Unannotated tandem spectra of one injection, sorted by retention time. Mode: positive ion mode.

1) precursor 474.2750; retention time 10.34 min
149.026 : 5796; 199.134 : 6667; 229.040 : 5361; 232.126 : 10000; 287.169 : 6084; 300.099 : 5652; 351.160 : 7596; 351.174 : 9647; 392.198 : 6522; 457.307 : 8114

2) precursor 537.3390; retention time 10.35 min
139.117 : 10000; 149.030 : 9599; 283.132 : 6802; 327.186 : 6533; 377.215 : 5867; 393.276 : 8135; 425.149 : 6001; 497.199 : 6668; 497.279 : 7465; 504.326 : 7859

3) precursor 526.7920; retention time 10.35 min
166.098 : 865; 210.089 : 1298; 247.208 : 1030; 283.180 : 1379; 409.348 : 998; 432.223 : 881; 470.241 : 1080; 487.229 : 10000; 487.246 : 6271; 499.224 : 981

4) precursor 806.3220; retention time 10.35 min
453.174 : 106; 668.263 : 240; 668.752 : 78; 677.763 : 157; 677.792 : 75; 711.295 : 78; 711.783 : 97; 713.401 : 92; 720.299 : 99; 806.327 : 10000

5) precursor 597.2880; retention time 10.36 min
145.110 : 159; 305.101 : 10000; 306.105 : 555; 306.121 : 462; 315.193 : 2520; 316.199 : 324; 333.180 : 191; 335.206 : 125; 553.342 : 172; 597.295 : 1780

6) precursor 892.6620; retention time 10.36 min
117.089 : 2842; 117.097 : 1406; 175.133 : 3784; 175.142 : 2642; 233.173 : 3337; 759.583 : 1294; 846.492 : 1182; 875.622 : 1063; 875.647 : 1740; 892.660 : 10000

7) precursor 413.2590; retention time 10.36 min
149.028 : 5365; 152.119 : 3370; 173.135 : 4395; 189.171 : 3370; 245.195 : 4688; 277.230 : 4176; 291.213 : 3662; 297.039 : 4907; 298.045 : 3575; 372.171 : 10000

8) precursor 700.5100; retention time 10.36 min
133.086 : 2922; 144.075 : 2598; 157.123 : 10000; 177.112 : 3059; 205.154 : 3442; 210.082 : 2598; 215.162 : 5259; 377.290 : 2532; 517.270 : 5972; 565.301 : 2986

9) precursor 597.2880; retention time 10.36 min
305.101 : 10000; 306.102 : 534; 306.118 : 266; 315.195 : 2703; 316.201 : 706; 316.213 : 341; 387.783 : 315; 393.177 : 306; 418.156 : 214; 516.300 : 219

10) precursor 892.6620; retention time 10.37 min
117.090 : 2703; 175.132 : 2549; 175.143 : 1091; 233.176 : 3279; 349.253 : 1130; 465.346 : 2001; 719.519 : 1000; 808.738 : 1019; 875.667 : 1019; 892.657 : 10000

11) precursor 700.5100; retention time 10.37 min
117.093 : 3354; 133.089 : 2059; 157.123 : 10000; 210.091 : 2192; 305.185 : 1561; 349.247 : 1528; 383.213 : 2590; 517.291 : 1794; 566.206 : 1628; 692.428 : 2491

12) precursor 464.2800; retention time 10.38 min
206.198 : 2939; 262.061 : 2625; 344.204 : 3045; 355.305 : 1890; 385.284 : 5605; 385.305 : 10000; 417.274 : 2782; 424.193 : 2574; 429.277 : 2153; 432.246 : 2625

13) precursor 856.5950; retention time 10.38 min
135.084 : 114; 175.103 : 217; 464.102 : 104; 543.274 : 114; 586.337 : 104; 630.290 : 110; 697.331 : 127; 712.658 : 207; 838.441 : 110; 856.596 : 10000

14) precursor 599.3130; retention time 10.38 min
117.088 : 3822; 157.060 : 4804; 305.102 : 10000; 306.111 : 4215; 316.199 : 5883; 416.184 : 5589; 428.203 : 4706; 431.167 : 3724; 461.274 : 3921; 473.687 : 3626

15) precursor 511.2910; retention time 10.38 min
196.110 : 5402; 219.100 : 4658; 219.110 : 1906; 256.271 : 2717; 371.165 : 1704; 389.167 : 10000; 389.184 : 1836; 395.188 : 1704; 471.318 : 2365; 492.390 : 2188

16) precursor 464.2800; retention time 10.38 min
85.081 : 1544; 119.059 : 1872; 219.053 : 1215; 331.248 : 1413; 383.155 : 1741; 383.174 : 2333; 385.294 : 10000; 389.135 : 1347; 394.360 : 1741; 399.132 : 1413

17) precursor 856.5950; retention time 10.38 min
449.700 : 111; 543.218 : 212; 585.840 : 111; 592.833 : 130; 613.340 : 140; 636.433 : 137; 714.383 : 114; 765.229 : 163; 838.980 : 222; 856.598 : 10000

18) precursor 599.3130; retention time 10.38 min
89.068 : 2228; 117.093 : 2621; 133.089 : 1949; 306.103 : 3538; 375.254 : 1922; 397.251 : 3232; 426.815 : 2097; 517.150 : 1966; 585.341 : 1922; 599.318 : 10000

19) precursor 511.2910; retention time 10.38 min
103.047 : 3053; 168.939 : 1457; 196.107 : 2325; 201.115 : 1232; 219.103 : 3669; 265.106 : 1541; 301.148 : 1345; 389.167 : 10000; 469.832 : 1513; 511.294 : 4317

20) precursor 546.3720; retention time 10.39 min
87.042 : 10000; 89.063 : 6204; 135.079 : 5999; 149.095 : 9414; 165.096 : 9086; 177.117 : 8581; 291.236 : 4987; 307.209 : 5665; 403.229 : 8417; 529.384 : 5665

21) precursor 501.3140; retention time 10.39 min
121.069 : 3980; 133.095 : 2799; 151.112 : 1851; 209.121 : 2455; 280.207 : 4090; 291.248 : 2368; 379.161 : 10000; 385.183 : 5252; 411.251 : 3573; 442.289 : 2238

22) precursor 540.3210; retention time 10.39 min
89.056 : 8492; 138.070 : 10000; 143.067 : 9248; 147.112 : 9437; 358.296 : 8113; 459.417 : 9248; 499.303 : 7735; 510.895 : 9816; 522.484 : 8492; 523.379 : 7735

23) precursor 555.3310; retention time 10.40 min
85.109 : 6931; 89.064 : 8399; 123.127 : 6664; 326.291 : 6664; 338.419 : 6931; 465.865 : 5463; 491.346 : 7198; 515.284 : 7465; 515.331 : 10000; 537.310 : 5730

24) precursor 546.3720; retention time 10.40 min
133.082 : 1879; 147.079 : 1360; 165.095 : 1685; 209.132 : 1166; 213.931 : 1274; 291.229 : 2177; 424.139 : 1058; 506.302 : 1447; 530.311 : 1252; 546.365 : 10000

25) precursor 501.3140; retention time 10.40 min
89.062 : 4277; 133.082 : 3633; 207.065 : 2754; 253.018 : 3985; 276.162 : 2754; 285.189 : 2988; 379.158 : 10000; 379.176 : 2953; 457.171 : 3105; 458.325 : 3515

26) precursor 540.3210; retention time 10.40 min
117.094 : 9297; 183.216 : 8160; 207.119 : 6580; 344.190 : 5660; 383.123 : 10000; 415.308 : 5660; 499.293 : 5525; 504.834 : 8815; 520.664 : 8555; 523.390 : 6580

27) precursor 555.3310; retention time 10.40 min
71.088 : 7465; 115.112 : 7867; 179.095 : 5868; 295.184 : 5868; 311.277 : 5868; 429.276 : 5734; 455.241 : 10000; 467.150 : 5734; 482.314 : 9464; 515.351 : 6399

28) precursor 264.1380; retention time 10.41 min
69.069 : 2833; 121.030 : 4394; 149.021 : 8663; 149.030 : 8788; 207.060 : 2254; 221.119 : 10000; 222.130 : 5433; 235.131 : 2692; 235.141 : 3955; 249.149 : 4276

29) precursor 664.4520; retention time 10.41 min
208.106 : 7867; 300.160 : 4255; 500.183 : 7231; 507.244 : 5318; 516.312 : 6913; 520.346 : 5210; 573.079 : 5955; 627.795 : 10000; 655.960 : 6276; 661.772 : 7762

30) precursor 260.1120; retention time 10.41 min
133.072 : 2016; 136.926 : 2179; 199.181 : 1689; 219.182 : 3160; 230.105 : 3014; 232.114 : 2398; 245.084 : 2070; 245.117 : 10000; 245.128 : 8737; 246.125 : 1797

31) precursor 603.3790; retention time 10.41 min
121.072 : 5483; 145.064 : 4946; 165.099 : 4407; 170.079 : 5268; 191.099 : 3763; 249.139 : 3655; 327.098 : 4299; 443.221 : 10000; 444.478 : 3977; 589.016 : 4839

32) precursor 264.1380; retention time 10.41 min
121.033 : 9370; 149.022 : 10000; 149.029 : 4202; 163.094 : 4719; 208.109 : 6940; 217.103 : 4095; 221.118 : 7068; 221.126 : 9948; 235.137 : 5483; 249.159 : 7606

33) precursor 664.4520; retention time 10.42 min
100.122 : 5436; 216.129 : 10000; 385.104 : 4239; 419.254 : 4348; 428.067 : 7280; 453.258 : 5216; 497.323 : 4890; 615.873 : 4348; 623.246 : 6413; 644.251 : 4674

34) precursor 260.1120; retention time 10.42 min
135.128 : 9239; 136.935 : 6469; 139.055 : 2521; 150.967 : 3530; 185.106 : 2688; 217.150 : 3444; 225.177 : 3530; 230.094 : 2521; 245.118 : 10000; 246.126 : 5295

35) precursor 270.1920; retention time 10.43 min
170.098 : 1663; 171.104 : 10000; 172.106 : 1205; 173.099 : 867; 184.118 : 2261; 185.117 : 3184; 187.115 : 1786; 199.135 : 849; 214.155 : 867; 241.091 : 2087

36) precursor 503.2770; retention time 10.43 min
197.905 : 4076; 215.097 : 3899; 266.041 : 3722; 345.216 : 5582; 371.057 : 4340; 433.229 : 5341; 441.384 : 3810; 462.294 : 3810; 475.311 : 5136; 503.270 : 10000

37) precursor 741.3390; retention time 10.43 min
189.130 : 413; 362.271 : 234; 374.213 : 288; 462.268 : 366; 539.477 : 265; 600.214 : 366; 626.501 : 288; 711.406 : 273; 735.355 : 311; 741.348 : 10000

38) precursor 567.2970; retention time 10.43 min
89.065 : 1629; 102.062 : 965; 144.078 : 1136; 177.117 : 1200; 305.117 : 2636; 421.959 : 986; 423.268 : 879; 435.272 : 965; 527.320 : 1500; 567.305 : 10000

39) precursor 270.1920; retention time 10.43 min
133.099 : 1293; 156.085 : 1401; 159.079 : 1767; 171.106 : 10000; 184.113 : 1703; 186.133 : 1487; 187.116 : 3879; 212.140 : 1401; 227.071 : 1293; 241.096 : 2264

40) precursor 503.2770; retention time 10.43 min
272.172 : 5544; 380.127 : 4349; 381.115 : 4782; 421.310 : 6199; 445.344 : 10000; 457.801 : 4131; 458.310 : 8373; 463.193 : 4638; 463.339 : 6779; 468.918 : 4893

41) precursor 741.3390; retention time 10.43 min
131.079 : 5231; 179.097 : 5539; 207.071 : 4769; 371.076 : 5077; 442.261 : 5539; 509.294 : 6307; 599.326 : 9229; 643.416 : 6002; 694.312 : 10000; 723.343 : 6615

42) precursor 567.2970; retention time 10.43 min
299.246 : 2089; 311.996 : 2599; 345.236 : 3415; 399.179 : 2396; 424.311 : 2089; 435.299 : 2631; 510.334 : 1987; 526.299 : 1937; 551.421 : 3924; 567.302 : 10000

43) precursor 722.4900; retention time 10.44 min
69.040 : 5120; 89.067 : 7274; 124.944 : 2802; 133.089 : 5142; 177.117 : 2965; 197.781 : 4257; 291.234 : 3610; 478.070 : 2855; 705.487 : 5146; 722.487 : 10000

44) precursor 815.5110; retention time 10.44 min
367.210 : 381; 395.181 : 336; 410.310 : 508; 455.244 : 321; 469.394 : 299; 556.898 : 418; 733.354 : 366; 759.304 : 276; 771.468 : 299; 815.516 : 10000

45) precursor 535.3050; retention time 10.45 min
152.062 : 5245; 206.158 : 6062; 303.201 : 8521; 343.735 : 5245; 413.806 : 5411; 427.232 : 5245; 443.270 : 5573; 459.264 : 10000; 480.790 : 5411; 495.264 : 5734

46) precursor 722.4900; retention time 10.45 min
89.069 : 5923; 131.065 : 2656; 133.090 : 4814; 291.235 : 6089; 421.116 : 2766; 438.259 : 2988; 624.817 : 4539; 663.468 : 2600; 706.489 : 4260; 722.486 : 10000

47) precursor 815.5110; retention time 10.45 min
89.066 : 384; 371.180 : 318; 394.188 : 181; 477.241 : 214; 596.094 : 159; 615.092 : 236; 641.299 : 170; 648.987 : 241; 655.323 : 214; 815.518 : 10000

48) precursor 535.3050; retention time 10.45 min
323.989 : 3819; 362.194 : 3727; 363.186 : 3638; 367.206 : 10000; 377.221 : 6549; 378.338 : 3910; 446.146 : 6092; 489.305 : 3885; 495.327 : 3819; 535.298 : 8522

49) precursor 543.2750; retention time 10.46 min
147.118 : 6217; 178.099 : 6998; 207.058 : 6348; 265.121 : 5052; 379.175 : 10000; 421.184 : 5182; 426.756 : 9202; 440.374 : 5829; 463.262 : 7772; 481.411 : 5052

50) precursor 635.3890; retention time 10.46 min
133.084 : 5236; 144.086 : 10000; 182.124 : 3552; 265.117 : 4298; 291.236 : 4019; 363.215 : 4674; 366.231 : 3645; 444.085 : 8037; 458.319 : 6169; 591.379 : 4860

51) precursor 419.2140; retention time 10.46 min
146.067 : 5537; 149.090 : 10000; 198.054 : 8035; 314.225 : 7682; 333.195 : 5180; 341.291 : 6788; 357.309 : 6251; 378.201 : 5537; 379.214 : 7145; 404.150 : 5180

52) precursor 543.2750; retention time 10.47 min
115.080 : 2188; 131.102 : 2135; 205.051 : 3230; 213.168 : 1979; 420.189 : 3334; 463.261 : 10000; 464.261 : 4628; 471.300 : 3854; 511.332 : 2760; 520.369 : 3542

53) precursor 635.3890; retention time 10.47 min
260.164 : 4001; 270.189 : 4525; 304.926 : 4419; 309.284 : 4001; 405.200 : 9157; 516.197 : 10000; 590.334 : 5369; 591.375 : 4841; 591.421 : 4841; 601.360 : 4419

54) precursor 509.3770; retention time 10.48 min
85.108 : 2514; 89.063 : 4172; 117.091 : 2300; 133.087 : 10000; 177.116 : 6100; 394.202 : 2300; 429.297 : 2647; 429.313 : 5910; 463.255 : 9308; 491.327 : 2353

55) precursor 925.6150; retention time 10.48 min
376.126 : 261; 600.414 : 168; 688.582 : 243; 753.860 : 308; 776.112 : 173; 809.439 : 233; 840.443 : 233; 875.228 : 210; 915.440 : 191; 925.603 : 10000

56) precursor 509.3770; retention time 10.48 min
87.016 : 2726; 99.085 : 4182; 128.076 : 3993; 177.115 : 2661; 196.126 : 3933; 256.139 : 2789; 289.226 : 2598; 429.309 : 10000; 464.258 : 5005; 509.373 : 5070

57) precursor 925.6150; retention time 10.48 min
184.080 : 173; 639.685 : 250; 766.333 : 150; 798.309 : 227; 812.103 : 136; 818.391 : 159; 895.994 : 141; 915.836 : 373; 916.544 : 277; 925.608 : 10000

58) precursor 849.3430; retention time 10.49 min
119.104 : 142; 175.135 : 171; 176.138 : 100; 258.168 : 116; 368.153 : 150; 531.257 : 325; 532.259 : 109; 560.426 : 136; 720.281 : 116; 849.344 : 10000

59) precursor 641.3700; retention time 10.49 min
103.039 : 6384; 121.108 : 5783; 133.082 : 10000; 177.110 : 5300; 281.101 : 4822; 422.277 : 5061; 568.188 : 4939; 598.461 : 5061; 600.409 : 6266; 623.509 : 5783

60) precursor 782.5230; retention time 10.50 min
244.130 : 269; 318.672 : 199; 529.320 : 147; 678.878 : 191; 693.619 : 438; 700.356 : 238; 724.081 : 165; 724.336 : 434; 734.357 : 360; 782.525 : 10000

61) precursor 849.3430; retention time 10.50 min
115.078 : 117; 117.090 : 221; 117.097 : 196; 175.132 : 137; 233.182 : 137; 531.263 : 551; 532.253 : 140; 627.974 : 111; 754.812 : 153; 849.341 : 10000

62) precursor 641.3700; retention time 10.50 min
133.088 : 10000; 133.095 : 2467; 177.115 : 4557; 190.120 : 3115; 209.161 : 2077; 350.121 : 2250; 403.162 : 2480; 594.298 : 5193; 615.348 : 2653; 623.465 : 2019

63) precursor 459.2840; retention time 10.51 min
181.085 : 1624; 213.187 : 2002; 219.101 : 1461; 235.031 : 1678; 250.152 : 2273; 276.195 : 1841; 337.007 : 2652; 402.267 : 1570; 411.225 : 1516; 459.288 : 10000

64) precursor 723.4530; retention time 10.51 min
517.774 : 139; 566.879 : 163; 578.673 : 139; 579.405 : 270; 610.443 : 254; 626.950 : 143; 683.309 : 143; 706.442 : 143; 716.927 : 167; 723.461 : 10000

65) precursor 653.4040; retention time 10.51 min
199.133 : 424; 255.160 : 509; 256.168 : 339; 376.333 : 367; 414.194 : 287; 511.400 : 1763; 512.402 : 10000; 512.434 : 504; 513.409 : 796; 513.440 : 295

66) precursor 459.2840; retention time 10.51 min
163.119 : 2896; 183.118 : 2620; 221.079 : 2690; 298.159 : 3035; 348.270 : 2413; 356.006 : 2483; 419.233 : 4070; 441.329 : 2965; 445.199 : 10000; 459.283 : 4738

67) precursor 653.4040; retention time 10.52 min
199.132 : 323; 242.177 : 285; 255.154 : 354; 376.319 : 493; 511.398 : 1505; 511.416 : 528; 512.404 : 10000; 513.395 : 416; 513.412 : 1846; 653.400 : 728

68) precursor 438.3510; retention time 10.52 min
89.058 : 5848; 95.087 : 4665; 119.092 : 4549; 121.111 : 4843; 133.083 : 3793; 133.091 : 6467; 161.131 : 5848; 177.133 : 4607; 239.151 : 8858; 421.349 : 10000

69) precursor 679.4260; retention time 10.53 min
133.089 : 4865; 184.121 : 5270; 363.117 : 5675; 376.097 : 5000; 431.360 : 4727; 502.416 : 6485; 525.260 : 10000; 621.461 : 5810; 635.431 : 7565; 661.423 : 5810

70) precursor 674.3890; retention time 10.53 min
187.122 : 1545; 269.070 : 2356; 465.287 : 2255; 533.379 : 7471; 534.392 : 2078; 607.202 : 2659; 631.349 : 6802; 631.369 : 5928; 632.371 : 1722; 674.395 : 10000

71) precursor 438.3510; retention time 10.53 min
81.070 : 2600; 89.061 : 8252; 95.089 : 2759; 95.094 : 2741; 133.086 : 10000; 133.092 : 3742; 135.117 : 2826; 195.120 : 3127; 239.151 : 3643; 271.220 : 3127

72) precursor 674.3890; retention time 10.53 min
117.092 : 3959; 191.130 : 2692; 429.326 : 2851; 475.225 : 3169; 503.270 : 2851; 533.386 : 7077; 533.407 : 9415; 534.383 : 9503; 629.211 : 2746; 631.351 : 10000

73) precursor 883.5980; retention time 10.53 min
201.176 : 86; 344.233 : 67; 438.181 : 80; 511.419 : 65; 531.256 : 94; 605.893 : 86; 712.047 : 80; 847.931 : 61; 866.818 : 74; 883.595 : 10000

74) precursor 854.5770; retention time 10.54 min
133.088 : 3260; 180.104 : 4385; 529.776 : 3371; 681.483 : 3708; 722.495 : 3147; 778.274 : 3484; 818.192 : 3371; 838.477 : 4159; 839.133 : 3708; 849.163 : 10000

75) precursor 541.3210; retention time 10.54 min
223.070 : 2370; 277.119 : 2774; 362.174 : 3782; 407.234 : 3026; 416.229 : 2321; 419.229 : 3128; 441.806 : 2471; 460.215 : 2421; 463.255 : 10000; 501.308 : 6052

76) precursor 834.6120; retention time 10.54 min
89.062 : 1060; 99.118 : 446; 133.088 : 685; 177.118 : 740; 309.195 : 555; 527.339 : 858; 751.203 : 639; 817.590 : 2935; 818.598 : 1464; 834.617 : 10000

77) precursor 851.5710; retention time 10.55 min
76.049 : 52; 99.051 : 93; 386.203 : 97; 424.284 : 73; 563.039 : 54; 752.126 : 58; 837.673 : 58; 851.572 : 10000

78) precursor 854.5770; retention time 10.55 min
165.130 : 166; 363.158 : 221; 583.724 : 341; 584.831 : 437; 591.493 : 152; 688.698 : 152; 705.320 : 212; 775.244 : 202; 814.867 : 235; 854.588 : 10000

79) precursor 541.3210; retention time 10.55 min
89.070 : 1465; 379.166 : 3504; 386.180 : 1719; 389.240 : 1724; 419.239 : 1896; 463.267 : 9611; 483.286 : 1595; 498.385 : 1465; 501.320 : 10000; 512.823 : 3234

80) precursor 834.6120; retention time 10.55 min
133.092 : 737; 161.118 : 706; 177.109 : 1005; 177.118 : 760; 315.290 : 626; 713.787 : 758; 790.424 : 617; 817.599 : 3062; 818.602 : 1022; 834.621 : 10000

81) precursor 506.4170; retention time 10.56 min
100.111 : 10000; 100.117 : 3386; 135.084 : 2019; 296.121 : 1021; 311.182 : 951; 311.230 : 1092; 325.059 : 969; 353.210 : 1092; 439.756 : 969; 466.216 : 1584

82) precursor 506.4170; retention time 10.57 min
100.115 : 10000; 133.086 : 2153; 135.081 : 2686; 207.079 : 2126; 398.305 : 1427; 407.098 : 1271; 427.336 : 1375; 453.270 : 1504; 466.217 : 3457; 466.230 : 4062

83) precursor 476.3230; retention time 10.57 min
83.093 : 9811; 100.112 : 7696; 136.081 : 10000; 251.133 : 7501; 273.068 : 7307; 324.990 : 7118; 347.207 : 9423; 351.818 : 8079; 413.228 : 9234; 429.204 : 7696

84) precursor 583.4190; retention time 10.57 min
85.102 : 1573; 89.060 : 8701; 131.069 : 909; 133.087 : 10000; 149.097 : 1111; 177.106 : 1273; 177.115 : 1416; 192.988 : 999; 451.372 : 899; 525.238 : 861

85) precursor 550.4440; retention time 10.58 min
83.088 : 530; 100.114 : 10000; 101.118 : 428; 137.139 : 417; 467.272 : 552; 489.306 : 812; 506.501 : 609; 507.313 : 518; 509.319 : 530; 515.385 : 800

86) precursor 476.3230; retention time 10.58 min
129.101 : 5357; 183.078 : 5714; 291.717 : 5357; 295.138 : 7320; 309.105 : 7138; 325.078 : 10000; 331.243 : 6606; 347.213 : 7138; 386.060 : 8391; 397.296 : 6428

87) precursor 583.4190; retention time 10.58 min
57.073 : 542; 71.088 : 531; 85.102 : 633; 89.059 : 4836; 89.070 : 1195; 133.087 : 10000; 169.191 : 580; 177.112 : 2460; 213.223 : 628; 460.208 : 660

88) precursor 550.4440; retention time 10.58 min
67.024 : 1533; 100.112 : 10000; 199.129 : 1917; 235.215 : 1790; 303.711 : 1406; 365.251 : 1565; 457.197 : 1310; 463.756 : 1182; 509.271 : 1406; 527.822 : 2365

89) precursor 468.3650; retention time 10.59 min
71.091 : 1088; 80.057 : 973; 85.103 : 881; 89.060 : 7195; 97.099 : 1034; 117.092 : 835; 133.087 : 10000; 177.115 : 2543; 283.180 : 1524; 386.189 : 797

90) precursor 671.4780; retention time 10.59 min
85.102 : 1118; 89.060 : 8921; 117.090 : 1594; 133.086 : 10000; 161.118 : 904; 177.112 : 3540; 177.123 : 952; 221.142 : 1127; 257.241 : 743; 301.275 : 1427

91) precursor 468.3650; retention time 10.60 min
85.110 : 1341; 89.062 : 10000; 90.066 : 1565; 101.050 : 1118; 133.085 : 8781; 133.092 : 4419; 177.108 : 2585; 177.118 : 2372; 386.178 : 2102; 387.172 : 1252

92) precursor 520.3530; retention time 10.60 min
135.089 : 2314; 255.081 : 3754; 285.121 : 2184; 397.135 : 10000; 438.154 : 2664; 439.174 : 3721; 440.153 : 2794; 459.783 : 2883; 478.690 : 3754; 508.297 : 2357

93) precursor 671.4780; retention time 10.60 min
85.101 : 635; 87.044 : 821; 89.058 : 3738; 89.065 : 3125; 117.089 : 896; 117.096 : 573; 133.087 : 10000; 177.108 : 1102; 177.118 : 1461; 265.171 : 807

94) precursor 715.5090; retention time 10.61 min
85.101 : 576; 89.062 : 6938; 117.090 : 1746; 133.087 : 10000; 175.100 : 865; 177.116 : 4343; 221.146 : 764; 257.248 : 969; 302.278 : 585; 534.342 : 859

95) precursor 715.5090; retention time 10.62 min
89.060 : 5576; 97.106 : 727; 117.093 : 2144; 132.078 : 710; 133.086 : 10000; 177.113 : 4141; 257.247 : 1107; 301.274 : 694; 649.451 : 667; 715.511 : 870

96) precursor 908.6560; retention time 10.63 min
133.088 : 645; 177.116 : 387; 466.216 : 2347; 466.234 : 928; 579.889 : 362; 701.701 : 381; 759.550 : 460; 891.633 : 2208; 892.641 : 417; 908.655 : 10000

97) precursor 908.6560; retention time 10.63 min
77.034 : 528; 257.251 : 1008; 309.188 : 557; 466.221 : 10000; 467.241 : 653; 468.308 : 615; 697.671 : 816; 842.458 : 595; 891.617 : 701; 891.641 : 804

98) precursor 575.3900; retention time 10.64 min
455.334 : 10000

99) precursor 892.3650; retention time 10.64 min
293.218 : 74; 541.219 : 76; 627.825 : 76; 711.809 : 81; 754.797 : 68; 797.826 : 108; 811.989 : 134; 840.323 : 66; 883.392 : 98; 892.362 : 10000

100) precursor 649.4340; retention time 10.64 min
117.094 : 2995; 127.076 : 2293; 158.123 : 2485; 184.074 : 3250; 191.125 : 2930; 423.681 : 2613; 437.226 : 2995; 604.034 : 10000; 608.206 : 4142; 608.302 : 2421

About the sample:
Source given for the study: cover crops
Preparation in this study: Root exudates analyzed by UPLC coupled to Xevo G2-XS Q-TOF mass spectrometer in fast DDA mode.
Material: root exudate
Dataset: CoverCrop RootExudates LCMS/MS DDA
